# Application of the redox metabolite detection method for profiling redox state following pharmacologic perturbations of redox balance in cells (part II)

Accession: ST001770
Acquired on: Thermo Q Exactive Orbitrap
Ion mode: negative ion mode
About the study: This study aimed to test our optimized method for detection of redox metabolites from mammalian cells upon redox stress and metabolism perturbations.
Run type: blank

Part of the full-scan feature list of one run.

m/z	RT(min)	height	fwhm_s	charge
418.853	9.81	1.8e4	7	-
221.182	9.83	1.7e4	20	-
125.097	9.84	3.7e4	111	-
181.087	9.84	3.3e4	98	-
182.964	9.84	3.2e4	57	-
167.108	9.84	3.0e4	35	-
123.034	9.84	2.9e4	9	-
458.859	9.84	2.7e4	77	-
159.030	9.84	2.3e4	11	-
304.892	9.84	2.1e4	12	-
236.106	9.84	2.0e4	7	-
277.145	9.84	2.0e4	13	-
231.176	9.84	1.9e4	13	-
280.898	9.84	1.8e4	12	-
130.051	9.88	3.7e4	70	-
242.221	9.88	3.6e4	4	-
266.929	9.88	2.6e4	9	-
386.837	9.88	2.6e4	9	-
393.853	9.88	2.1e4	9	-
462.995	9.88	2.0e4	13	-
196.904	9.88	2.0e4	9	-
251.148	9.88	2.0e4	7	-
308.882	9.88	1.9e4	9	-
145.984	9.92	2.7e4	11	-
366.941	9.92	2.4e4	4	-
346.878	9.92	2.2e4	22	-
119.050	9.92	2.1e4	26	-
156.139	9.92	2.1e4	9	-
364.847	9.92	2.1e4	11	-
294.912	9.92	2.1e4	15	-
243.160	9.92	1.9e4	7	-
282.897	9.92	1.9e4	7	-
224.166	9.92	1.8e4	4	-
429.034	9.94	2.5e4	20	-
139.077	9.95	3.6e4	13	-
183.139	9.95	3.1e4	13	-
229.145	9.95	2.2e4	17	-
436.848	9.95	2.0e4	13	-
292.906	9.95	1.8e4	9	-
245.103	9.95	1.7e4	11	-
